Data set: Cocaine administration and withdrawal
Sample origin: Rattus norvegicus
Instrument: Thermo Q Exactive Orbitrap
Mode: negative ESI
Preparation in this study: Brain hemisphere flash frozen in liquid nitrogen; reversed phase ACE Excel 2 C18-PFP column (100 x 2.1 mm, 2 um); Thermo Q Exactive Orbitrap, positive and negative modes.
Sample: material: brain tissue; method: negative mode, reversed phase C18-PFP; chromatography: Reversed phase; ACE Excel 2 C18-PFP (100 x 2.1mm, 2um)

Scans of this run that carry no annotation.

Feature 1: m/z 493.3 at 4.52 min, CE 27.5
m/z,Abund %
373.3,45
374.4,14
431.0,3
449.3,6
457.2,11
458.2,4
475.2,100
476.2,25
493.2,2

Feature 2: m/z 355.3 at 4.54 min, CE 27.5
m/z,Abund %
189.2,19
213.1,17
277.2,18
281.2,21
283.3,29
305.2,27
307.2,58
309.3,78
310.3,52
311.3,100
312.1,32
336.5,21
337.2,79
338.2,19

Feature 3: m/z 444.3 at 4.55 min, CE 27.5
m/z,Abund %
127.9,28
145.9,34
181.0,8
225.0,9
270.7,7
271.4,19
314.1,31
315.2,27
382.3,7
399.2,11
400.3,75
401.3,31
426.2,100
427.2,27

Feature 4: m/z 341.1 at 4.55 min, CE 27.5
m/z,Abund %
223.1,100
241.1,4
296.4,3
297.2,18
298.2,14
322.7,2
323.3,3

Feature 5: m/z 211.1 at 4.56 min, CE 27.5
m/z,Abund %
154.0,100
167.1,41

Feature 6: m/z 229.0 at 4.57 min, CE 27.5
m/z,Abund %
137.7,4
167.1,7
170.5,3
183.2,33
184.7,97
185.7,5
188.9,100
190.0,6
201.1,3
210.1,7
211.2,60
212.2,12
227.2,3
229.2,8

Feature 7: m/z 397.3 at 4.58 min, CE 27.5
m/z,Abund %
199.2,16
287.3,15
291.2,16
311.2,15
313.2,15
318.0,31
327.2,18
335.2,28
350.2,19
351.6,17
352.9,60
354.2,23
379.2,100
380.2,17

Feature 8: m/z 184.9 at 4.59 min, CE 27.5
m/z,Abund %
57.7,10
89.1,99
90.0,12
114.9,40
123.1,24
127.1,10
137.1,21
140.1,34
141.1,95
152.9,29
155.0,12
166.2,24
166.9,100
185.0,96

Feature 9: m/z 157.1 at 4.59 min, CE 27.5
m/z,Abund %
113.1,1
139.1,2
157.0,100

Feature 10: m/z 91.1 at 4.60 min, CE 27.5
m/z,Abund %
59.0,6
71.0,8
88.9,3
91.0,100

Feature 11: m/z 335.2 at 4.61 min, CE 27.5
m/z,Abund %
100.8,9
187.1,17
217.1,3
257.3,10
272.3,6
273.2,20
275.2,35
290.0,11
291.2,4
294.9,100
296.1,7
299.2,5
316.1,12
317.3,30

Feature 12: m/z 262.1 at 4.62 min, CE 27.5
m/z,Abund %
79.9,17
137.0,4
181.0,100
182.0,7
204.9,5
233.1,2

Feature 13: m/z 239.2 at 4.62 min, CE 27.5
m/z,Abund %
83.0,4
129.0,70
137.1,3
155.1,4
195.2,8
221.1,100
222.1,6
223.0,4

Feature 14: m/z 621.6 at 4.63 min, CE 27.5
m/z,Abund %
305.2,3
377.3,3
535.4,100
536.6,27
559.5,78
560.4,23
577.5,4
603.4,46
604.4,16

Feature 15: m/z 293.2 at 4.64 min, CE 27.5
m/z,Abund %
221.2,36
236.1,100

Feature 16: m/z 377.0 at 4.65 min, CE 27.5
m/z,Abund %
293.1,5
314.4,10
315.1,100
358.4,4
359.1,8

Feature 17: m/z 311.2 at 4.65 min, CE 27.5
m/z,Abund %
249.2,100
250.2,15
293.2,45
294.2,6

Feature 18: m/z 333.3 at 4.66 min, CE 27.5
m/z,Abund %
203.1,6
205.1,9
217.1,5
231.1,2
259.3,2
276.2,2
283.1,5
285.2,61
286.4,16
287.2,100
288.2,20
314.3,2
315.2,6

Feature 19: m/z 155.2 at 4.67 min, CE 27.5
m/z,Abund %
57.0,1
58.1,1
85.0,1
99.0,1
111.1,5
112.9,1
120.0,1
122.9,1
127.0,5
132.0,1
137.1,3
141.1,1
146.0,1
155.2,100

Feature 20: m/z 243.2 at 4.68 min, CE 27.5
m/z,Abund %
125.0,100
169.0,21

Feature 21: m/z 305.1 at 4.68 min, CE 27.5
m/z,Abund %
249.0,3
250.1,4
251.1,3
261.1,4
263.2,4
277.1,100
278.2,18

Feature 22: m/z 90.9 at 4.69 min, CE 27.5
m/z,Abund %
59.1,4
70.9,6
89.0,4
90.9,100

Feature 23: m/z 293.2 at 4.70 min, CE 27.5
m/z,Abund %
193.1,24
221.1,30
236.1,100
237.1,2
249.1,21
250.2,3

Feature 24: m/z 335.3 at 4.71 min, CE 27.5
m/z,Abund %
271.3,4
273.2,100
274.2,18
288.3,2
291.3,21
292.3,2
295.0,20
299.1,3
317.2,74
318.3,15

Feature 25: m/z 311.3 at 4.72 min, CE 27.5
m/z,Abund %
249.2,100
250.2,19
267.2,3
293.2,52
294.2,11

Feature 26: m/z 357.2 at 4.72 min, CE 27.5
m/z,Abund %
297.3,5
311.2,2
312.7,4
313.5,24
314.3,100
315.2,4
339.2,18
340.2,3

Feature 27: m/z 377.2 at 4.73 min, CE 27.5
m/z,Abund %
297.3,100
298.3,19
315.1,3
333.2,3

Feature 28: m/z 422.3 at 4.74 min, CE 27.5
m/z,Abund %
124.0,36
151.0,3
203.0,18
229.1,3
231.9,22
256.1,44
257.1,7
279.3,5
316.1,100
317.1,17
377.2,5
378.0,4
404.9,3
406.1,5

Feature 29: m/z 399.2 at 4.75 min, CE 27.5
m/z,Abund %
255.2,16
270.2,16
294.8,69
303.1,23
311.6,33
313.1,17
325.7,30
331.3,48
353.2,44
354.4,44
355.2,100
381.2,28
382.0,18
387.2,23

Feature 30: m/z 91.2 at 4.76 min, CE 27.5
m/z,Abund %
59.0,6
70.9,8
88.9,2
90.9,100

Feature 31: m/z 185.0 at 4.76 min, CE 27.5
m/z,Abund %
88.9,38
90.0,10
97.0,16
114.8,15
123.0,12
125.0,12
139.6,7
141.1,86
151.8,5
153.0,10
156.2,6
165.9,14
167.0,100
184.8,50

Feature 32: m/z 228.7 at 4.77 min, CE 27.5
m/z,Abund %
167.0,5
184.6,43
185.2,13
189.0,100
197.0,4
206.8,4
211.0,7

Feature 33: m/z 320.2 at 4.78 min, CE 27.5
m/z,Abund %
276.2,100
277.2,17

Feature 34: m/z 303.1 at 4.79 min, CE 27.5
m/z,Abund %
231.2,100
259.2,13

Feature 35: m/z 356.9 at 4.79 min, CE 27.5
m/z,Abund %
162.0,100
162.9,5
264.1,6
276.2,3
282.3,3
294.9,16
311.8,8
312.6,31
338.2,5
339.3,6

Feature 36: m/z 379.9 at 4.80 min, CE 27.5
m/z,Abund %
348.0,100

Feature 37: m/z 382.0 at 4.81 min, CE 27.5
m/z,Abund %
348.2,4
349.2,44
350.0,100

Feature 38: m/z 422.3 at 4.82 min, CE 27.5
m/z,Abund %
123.9,23
151.0,3
203.0,6
232.1,16
256.1,24
257.2,4
316.1,100
317.2,15
406.2,4
407.2,3

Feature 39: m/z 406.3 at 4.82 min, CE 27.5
m/z,Abund %
288.2,41
289.2,6
306.1,4
332.1,30
333.2,2
362.2,100
363.3,18

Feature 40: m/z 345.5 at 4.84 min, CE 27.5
m/z,Abund %
253.3,2
271.3,7
280.4,49
281.5,100
282.5,67
283.4,8
313.2,5
324.4,15
325.5,32
326.4,19
327.3,3

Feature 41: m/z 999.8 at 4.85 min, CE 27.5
m/z,Abund %
980.5,23
985.4,100

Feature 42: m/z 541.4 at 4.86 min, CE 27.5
m/z,Abund %
361.3,6
362.4,3
379.3,100
380.3,28
421.2,4
441.1,2
496.2,3
497.2,6
507.9,7
509.3,3
523.3,4
524.6,3

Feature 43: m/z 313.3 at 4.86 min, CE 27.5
m/z,Abund %
251.3,100
252.3,14
295.2,50
296.3,9

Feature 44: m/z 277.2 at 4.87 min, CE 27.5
m/z,Abund %
205.1,47
206.2,7
221.3,7
233.1,100
234.2,16

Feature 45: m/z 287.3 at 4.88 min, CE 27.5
m/z,Abund %
155.1,3
171.0,7
241.2,4
243.1,3
251.3,6
265.2,2
267.2,8
269.1,100
270.2,17
283.3,3

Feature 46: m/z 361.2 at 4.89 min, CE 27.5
m/z,Abund %
299.2,100
300.3,20
317.3,24
318.4,5
325.2,4
343.2,44
344.3,7

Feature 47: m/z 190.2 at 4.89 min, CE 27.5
m/z,Abund %
189.4,10
190.2,100

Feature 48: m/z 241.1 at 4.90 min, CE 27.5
m/z,Abund %
83.0,3
85.0,2
111.0,7
129.0,100
195.0,6
197.2,5
221.2,4
223.1,80
224.2,3

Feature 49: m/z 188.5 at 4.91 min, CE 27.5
m/z,Abund %
110.9,1
112.0,1
125.2,1
125.9,1
143.0,1
156.1,1
169.2,6
171.0,1
184.8,1
188.4,100

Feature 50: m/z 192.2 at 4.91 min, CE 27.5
m/z,Abund %
171.1,3
192.2,100

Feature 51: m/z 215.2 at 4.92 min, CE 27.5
m/z,Abund %
169.1,37
170.1,5
171.2,5
179.1,8
195.1,6
197.1,100
198.2,14

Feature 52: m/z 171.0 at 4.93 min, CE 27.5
m/z,Abund %
127.1,1
153.1,1
171.1,100

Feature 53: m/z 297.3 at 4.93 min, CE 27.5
m/z,Abund %
97.1,3
133.1,2
151.0,100
152.1,3
179.0,3
225.1,45
241.2,3
253.2,3
269.1,4

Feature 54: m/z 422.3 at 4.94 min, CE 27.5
m/z,Abund %
123.9,48
151.0,5
203.0,24
229.0,3
230.9,3
232.0,29
256.1,31
257.1,4
314.3,7
316.1,100
317.1,15
392.3,4
406.2,4
407.3,3

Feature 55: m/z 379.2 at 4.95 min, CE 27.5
m/z,Abund %
193.1,20
261.2,15
299.2,47
305.5,27
306.2,30
333.3,19
334.3,81
335.0,100
336.4,17
343.5,17
347.0,26
360.1,34
361.2,51
362.4,33

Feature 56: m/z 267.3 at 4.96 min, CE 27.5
m/z,Abund %
157.0,36
167.1,11
169.1,8
179.1,100
180.3,17
181.1,28
195.2,7
205.0,12
222.4,13
223.1,98
224.1,22
248.0,5
249.2,79
250.3,10

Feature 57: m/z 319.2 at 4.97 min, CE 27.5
m/z,Abund %
119.9,2
137.1,3
169.1,2
189.1,2
257.2,9
275.3,16
276.3,4
283.4,2
285.1,3
301.2,100
302.3,17

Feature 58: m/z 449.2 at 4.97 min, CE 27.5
m/z,Abund %
242.9,22
285.2,5
355.2,8
385.2,100
386.2,26
404.2,7
405.3,3
419.2,3
431.3,6
432.3,4

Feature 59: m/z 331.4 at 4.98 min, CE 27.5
m/z,Abund %
203.2,3
287.1,5
313.3,100
314.3,24
331.3,4

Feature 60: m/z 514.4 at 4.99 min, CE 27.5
m/z,Abund %
351.3,1
353.3,6
354.4,1
369.4,2
370.3,2
371.4,3
372.4,1
412.2,2
450.4,2
495.3,1
496.3,8
497.4,3
512.4,1
514.3,100

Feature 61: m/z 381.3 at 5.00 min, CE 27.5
m/z,Abund %
154.1,11
288.0,18
291.5,22
295.5,14
307.3,15
311.9,23
318.3,19
319.6,11
324.4,12
325.2,11
337.1,24
348.0,100
362.3,28
363.2,28

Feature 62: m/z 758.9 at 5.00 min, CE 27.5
m/z,Abund %
263.2,9
379.3,100
380.3,52
444.2,8
477.1,17
582.4,15
585.3,9
627.5,43
632.5,8
656.1,11
695.2,58
714.6,6
739.3,12
740.8,18

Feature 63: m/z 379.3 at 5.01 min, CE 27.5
m/z,Abund %
362.4,100

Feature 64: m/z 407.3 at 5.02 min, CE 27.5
m/z,Abund %
251.2,6
289.2,13
325.3,6
327.3,12
341.3,3
343.3,75
344.6,28
345.3,100
346.3,24
353.2,16
354.3,4
362.7,4
371.2,14
389.4,7

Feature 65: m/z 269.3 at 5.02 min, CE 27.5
m/z,Abund %
169.0,25
170.1,3
171.1,5
195.1,9
197.1,8
221.1,3
223.2,29
224.3,8
225.2,3
233.3,2
249.2,11
251.1,100
252.2,16
269.1,5

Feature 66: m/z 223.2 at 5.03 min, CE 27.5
m/z,Abund %
96.1,14
98.1,2
124.1,7
141.0,100
195.1,5
205.1,5
223.1,4

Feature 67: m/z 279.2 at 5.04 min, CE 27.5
m/z,Abund %
233.1,77
234.2,5
235.3,4
261.1,100
262.1,6

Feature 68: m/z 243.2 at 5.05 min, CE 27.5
m/z,Abund %
85.1,4
141.0,14
157.1,3
197.1,100
199.2,3
207.1,8
223.1,9
225.2,11

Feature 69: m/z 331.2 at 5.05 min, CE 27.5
m/z,Abund %
313.3,100
314.2,22
331.3,5

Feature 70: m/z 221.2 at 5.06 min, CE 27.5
m/z,Abund %
123.0,4
177.1,100
203.1,9

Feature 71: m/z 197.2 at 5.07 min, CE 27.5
m/z,Abund %
83.1,1
153.1,2
165.0,3
179.2,20
180.1,1
197.1,100

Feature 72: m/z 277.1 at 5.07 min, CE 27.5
m/z,Abund %
205.2,59
233.1,100

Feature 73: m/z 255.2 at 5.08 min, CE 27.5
m/z,Abund %
97.0,4
113.0,24
141.0,100
142.2,4
157.1,2
209.2,2
210.2,3
211.1,6
237.1,35
238.2,5
255.2,2

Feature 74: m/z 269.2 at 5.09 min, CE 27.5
m/z,Abund %
127.0,9
139.0,26
141.0,30
143.1,4
155.1,14
157.1,13
190.3,4
223.3,8
225.1,100
226.1,13
249.3,3
251.1,91
252.2,4
269.2,6

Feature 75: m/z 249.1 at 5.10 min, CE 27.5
m/z,Abund %
205.3,100
206.2,6

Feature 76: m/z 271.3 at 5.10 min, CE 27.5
m/z,Abund %
142.1,3
143.1,7
144.1,8
153.2,3
155.1,3
223.1,3
225.2,80
226.2,25
227.1,3
251.4,3
252.3,14
253.2,100
254.2,13
269.2,3

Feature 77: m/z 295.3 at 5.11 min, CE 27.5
m/z,Abund %
183.0,9
185.1,70
186.0,5
189.0,4
209.2,3
235.2,2
237.2,2
251.2,2
265.3,3
277.2,100
278.2,16

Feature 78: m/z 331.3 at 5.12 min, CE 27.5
m/z,Abund %
313.3,100
314.3,15
331.3,3

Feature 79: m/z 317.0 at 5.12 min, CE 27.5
m/z,Abund %
273.1,100

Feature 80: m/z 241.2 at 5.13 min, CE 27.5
m/z,Abund %
141.0,100
142.1,2
197.2,3
223.1,2

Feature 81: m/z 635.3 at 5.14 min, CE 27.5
m/z,Abund %
245.0,7
253.2,2
307.1,6
407.2,100
408.3,11
463.2,7
481.3,19
482.4,3
543.1,10

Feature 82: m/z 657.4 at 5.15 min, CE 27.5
m/z,Abund %
245.1,31
253.2,13
329.1,40
330.1,3
381.1,3
403.1,6
421.2,4
481.2,100
482.2,21
565.2,46
566.3,9

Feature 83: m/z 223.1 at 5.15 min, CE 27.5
m/z,Abund %
83.0,2
179.3,4
203.2,3
205.1,100
223.1,25

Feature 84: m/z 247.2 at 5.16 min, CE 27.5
m/z,Abund %
149.1,8
203.1,100
229.2,3

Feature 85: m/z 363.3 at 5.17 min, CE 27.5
m/z,Abund %
111.0,9
163.0,11
173.3,49
181.1,9
260.3,23
269.8,12
302.2,19
318.2,66
319.2,100
320.6,14
322.3,8
327.0,8
331.2,10
345.2,62

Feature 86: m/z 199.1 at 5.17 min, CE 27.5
m/z,Abund %
199.1,100

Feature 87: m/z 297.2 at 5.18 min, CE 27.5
m/z,Abund %
169.2,8
185.0,100
186.2,4
197.2,4
251.3,3
278.6,2
279.2,53
280.2,7

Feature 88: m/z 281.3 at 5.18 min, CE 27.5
m/z,Abund %
120.9,2
141.0,4
163.0,43
189.1,6
206.6,75
207.4,4
237.4,6
239.4,3
247.2,4
249.3,4
261.3,9
263.1,100
264.2,22
281.3,49

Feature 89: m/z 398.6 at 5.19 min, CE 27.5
m/z,Abund %
287.1,7
288.2,3
341.2,4
342.2,4
353.2,9
354.3,10
355.2,12
356.2,3
369.1,100
370.2,37
371.2,6
379.2,3
395.1,5
396.3,9

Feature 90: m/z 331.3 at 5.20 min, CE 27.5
m/z,Abund %
313.3,100
314.4,23
331.2,4

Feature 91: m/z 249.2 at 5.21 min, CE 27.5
m/z,Abund %
151.1,5
205.2,100
229.1,3
231.2,14
